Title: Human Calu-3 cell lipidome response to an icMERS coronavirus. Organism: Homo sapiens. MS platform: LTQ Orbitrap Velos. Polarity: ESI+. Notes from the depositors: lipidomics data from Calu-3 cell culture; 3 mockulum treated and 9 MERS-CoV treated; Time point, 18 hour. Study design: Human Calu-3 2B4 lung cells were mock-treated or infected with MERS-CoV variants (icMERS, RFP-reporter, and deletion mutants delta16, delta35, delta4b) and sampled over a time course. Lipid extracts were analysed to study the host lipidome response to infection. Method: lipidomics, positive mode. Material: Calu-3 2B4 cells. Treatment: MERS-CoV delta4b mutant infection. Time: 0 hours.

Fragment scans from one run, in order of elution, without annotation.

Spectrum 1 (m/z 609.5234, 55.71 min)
strong (>30%): 279.2761 591.6174
medium (5-30%): 171.0814 173.1643 203.2026 285.3411 305.3047 311.2972 313.3583 355.2336 517.6985 535.6535
weak (<5%): 135.1244 145.1079 157.0429 159.1250 161.0632 183.2110 185.1411 187.1975 189.1321 199.1642 211.1716 213.2248 225.2290 237.2246 255.2157 267.2861 269.2313 280.0975 281.3232 283.2348 339.1263 493.6641 573.6671 592.6401

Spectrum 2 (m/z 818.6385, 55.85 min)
strong (>30%): 183.9612 633.6512 759.6174 760.7383
medium (5-30%): 677.5631 720.6805
weak (<5%): 306.9572 309.2498 488.4397 505.4807 552.4347 605.7449 607.8154 619.7215 632.9510 635.4948 678.2186 694.7192 695.5265 758.8129 800.7424

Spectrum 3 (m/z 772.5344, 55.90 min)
strong (>30%): 183.9868 729.5698
medium (5-30%): 184.9870 631.5708 649.5992
weak (<5%): 186.0471 386.2530 412.2913 463.3008 481.2515 489.3557 507.4313 609.6756 712.6736 713.5595

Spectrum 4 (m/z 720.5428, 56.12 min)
strong (>30%): 579.6310
medium (5-30%): 184.0053 577.6494 578.6575
weak (<5%): 185.0247

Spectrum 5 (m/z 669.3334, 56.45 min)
strong (>30%): 295.2593 339.9792 652.2715
medium (5-30%): 277.2800
weak (<5%): 165.0943 181.1779 195.2339 312.2828 650.0413 650.8954

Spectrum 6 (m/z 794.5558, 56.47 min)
strong (>30%): 652.6778 653.6368
medium (5-30%): 184.0047
weak (<5%): 651.6639 734.6215 735.6864

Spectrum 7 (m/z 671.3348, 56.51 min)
strong (>30%): 654.3298
medium (5-30%): 294.7287 296.3476 297.3241 340.1085 341.1839 341.9921 653.2520
weak (<5%): 136.0959 151.1202 181.1943 252.7327 266.2190 298.1594 636.9631 655.2827

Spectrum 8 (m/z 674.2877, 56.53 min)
strong (>30%): 364.2864
medium (5-30%): 311.3305 655.7599 656.6335 657.6185
weak (<5%): 222.2471 278.2519 335.3747 336.3339 339.3921 343.0982 355.0266 390.4456 392.4236 429.4339 441.4691 466.7601 543.4360 580.0875 595.9188 613.7009 616.8860 629.9882 638.8501 653.5863

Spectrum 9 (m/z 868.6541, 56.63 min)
strong (>30%): 683.6234 810.6578
medium (5-30%): 685.4068 781.5602 809.5428
weak (<5%): 239.1085 283.1176 342.1390 431.0226 441.5166 494.5216 506.5428 572.2117 586.4878 604.5948 627.7968 629.5687 654.6103 669.6863 673.5579 681.6866 686.3247 713.4071 727.6584 770.7234 783.6983 786.6977 805.8237 808.9020 811.8680 819.3157 824.2087 833.0465 849.8198 850.7603 851.8238

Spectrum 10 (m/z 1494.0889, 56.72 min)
strong (>30%): 734.6786 760.6683
medium (5-30%): 732.6851 733.7544 746.6755 747.7702 748.8115 761.7508 762.7545 774.6849 943.8806
weak (<5%): 577.5848 627.6832 706.6390 707.6841 718.7981 719.5959 721.7744 744.7933 750.2994 758.7157 768.7162 775.8396 776.4982 777.4658 786.7897 787.6318 788.7722 819.7960 858.8832 917.7314 944.7966 945.8828 970.6830 1434.5096 1435.3685

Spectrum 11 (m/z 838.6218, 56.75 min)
strong (>30%): 183.9396
medium (5-30%): 184.9690 185.9370 653.7009
weak (<5%): 526.4556 553.5408 756.7164

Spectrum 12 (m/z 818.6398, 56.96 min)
strong (>30%): 633.6995 677.6767 759.6799
medium (5-30%): 183.9877 760.8065 775.6440
weak (<5%): 613.6722 619.7009 635.6694 676.0912 676.7708 695.7191 720.6665 758.8092 774.6923 800.8452

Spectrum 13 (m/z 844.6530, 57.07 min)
strong (>30%): 659.6723 786.6768
medium (5-30%): 184.0440 703.7230 784.7108 785.6201 826.7054
weak (<5%): 307.2869 310.1400 462.4374 504.5492 524.2733 552.3317 604.5130 633.7124 645.6582 653.6590 657.7157 658.8582 660.4157 661.4722 682.2985 686.7325 690.8387 703.1119 721.6069 827.7717

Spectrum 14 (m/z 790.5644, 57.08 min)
strong (>30%): 184.0733 649.5168
medium (5-30%): 120.9660 164.0083 185.0769 186.0777 341.3047 627.5344 747.4930
weak (<5%): 124.9999 145.9980 146.9821 187.0814 443.2514 461.2654 463.2224 607.5041 667.5274 731.4981

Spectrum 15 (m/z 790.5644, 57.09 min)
strong (>30%): 605.6471 649.6152 747.5925
medium (5-30%): 184.0100 731.5961
weak (<5%): 185.0796 186.0844 591.5935 667.6023 746.9366

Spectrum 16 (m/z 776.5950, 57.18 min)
strong (>30%): 184.0154 390.3396
medium (5-30%): 185.0065 186.0712 387.3395 392.3337 418.3838 591.6536 758.6752
weak (<5%): 292.3450 359.3736 364.3213 385.3862 413.4276 416.3776 577.5995 635.6941 651.7046 652.7236 732.6509 733.6761

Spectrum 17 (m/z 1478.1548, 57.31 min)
strong (>30%): 718.6854 760.7161
medium (5-30%): 732.7531 774.8227 943.7244 1419.3007
weak (<5%): 478.4524 719.6777 720.7522 733.6321 734.7218 744.7339 745.7986 758.7823 759.8184 884.7471 901.7679

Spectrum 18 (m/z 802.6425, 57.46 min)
strong (>30%): 184.0018
medium (5-30%): 184.9914 603.6024 743.6669 784.7331
weak (<5%): 185.9592 387.3956 390.3219 416.3842 442.4703 444.4625 537.4854 617.6336 618.6992 661.7578 742.7260 744.6826 783.8018

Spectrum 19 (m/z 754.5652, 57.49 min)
strong (>30%): 364.2825 365.2679 366.2654 390.3303 391.3334 736.6131
medium (5-30%): 389.3271 613.5974 695.5576 711.5184 735.6344
weak (<5%): 163.9485 266.2320 267.2520 268.3264 284.2711 392.3773 571.5400

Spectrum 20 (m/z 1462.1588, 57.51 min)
strong (>30%): 718.6340 719.6330 744.6398 745.6428
medium (5-30%): 732.6619 733.7009 758.6710 759.6205 901.6486 927.7318 1404.1328
weak (<5%): 478.4526 842.5925 902.7965 928.7220 1403.0771

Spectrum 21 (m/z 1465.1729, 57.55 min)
strong (>30%): 720.7361 721.7185 744.7051 745.7319
medium (5-30%): 719.8516 734.7357 735.7798 746.8136 758.8324 759.7438 903.6968 927.7660 928.7892 1406.3552
weak (<5%): 504.4634 505.4982 718.7135 733.7970 747.8076 760.7953 868.7070 904.8539 1405.2550

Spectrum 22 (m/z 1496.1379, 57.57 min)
strong (>30%): 184.0734
medium (5-30%): 123.1039 130.0089 185.0772 218.9446 243.8826 278.8994 316.8977 410.0106 658.7190 697.0042 704.8334 989.8203 1206.7207 1324.6736
weak (<5%): 186.1884

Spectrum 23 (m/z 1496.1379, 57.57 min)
strong (>30%): 720.6947 721.6886 722.7456 774.7368 775.8583 776.8131
medium (5-30%): 723.7468 735.8303 736.7463 748.7272 777.7377 788.8107 789.7456 958.0322 959.1250 1124.7281 1136.5962 1137.7107 1437.3152
weak (<5%): 719.7550 734.6996 737.8416 749.9886 752.8157 765.2743 779.0446 790.8136 858.2719 900.7874 904.8976 936.8510 960.9114 1123.7208 1351.0004 1438.0780 1496.1355

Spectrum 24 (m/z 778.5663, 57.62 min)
strong (>30%): 386.3274 390.3256 392.3572 393.3444 394.3365 760.6856
medium (5-30%): 184.0032 385.3430 387.3391 389.3591 759.6923
weak (<5%): 185.0354 186.0453 294.3248 295.3320 637.7335 734.5869

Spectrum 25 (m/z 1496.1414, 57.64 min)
strong (>30%): 720.6171 721.6298 774.7287 775.6809
medium (5-30%): 722.7255 734.6937 735.6355 747.7386 748.6406 749.7363 776.6757 788.6846 789.6895 790.7279 957.7061 958.7982 959.7948 1436.1599 1437.1440
weak (<5%): 538.6023 736.6232 746.7284 750.8169 752.8705 760.6761 761.7515 764.6895 777.6122 860.8522 899.7997 903.6068 904.5562 905.6523 1124.4268 1135.5977 1136.5114

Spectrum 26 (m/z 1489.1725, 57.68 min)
strong (>30%): 744.6872 745.7328 746.6986
medium (5-30%): 720.7020 758.7227 759.7191 760.7209 770.8073 927.7629 928.7601 1431.1820
weak (<5%): 504.4359 718.7217 719.8541 734.7642 771.7570 784.7646 829.7927 868.7706 929.7371 953.7153 1430.2677

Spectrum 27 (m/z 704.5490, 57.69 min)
strong (>30%): 364.2917 365.2881 366.2772
medium (5-30%): 339.3330 340.3264 341.3114 390.3318 391.3276 392.3124 685.6599 686.6458
weak (<5%): 184.0044 266.2837 267.3174 313.2860 314.2887 563.7192

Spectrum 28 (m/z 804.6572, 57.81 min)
strong (>30%): 605.6716
medium (5-30%): 386.3323 418.3736 419.3675 420.3642 619.7173 746.7247
weak (<5%): 183.9957 185.0826 385.4135 387.4288 635.7117 663.7206 745.6508 786.7235 787.6469

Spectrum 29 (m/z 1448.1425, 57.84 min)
strong (>30%): 746.7100
medium (5-30%): 604.7361 744.8245 745.7488
weak (<5%): 365.3839 463.4535 603.6696 605.7463 702.6263 744.0170 772.5453 968.0338 969.0817

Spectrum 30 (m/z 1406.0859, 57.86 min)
strong (>30%): 364.3174 365.3615 702.7201 703.6577 704.6430 925.9902
medium (5-30%): 339.2963 340.3467 341.4077 561.5901 562.6658 563.7069 684.8103 701.6869 924.8361 926.9314
weak (<5%): 366.2393 390.3530 394.9991 438.3649 462.3053 463.4618 585.6593 597.9375 685.6780 868.7743 869.8634 924.0065 1265.5171 1369.8696
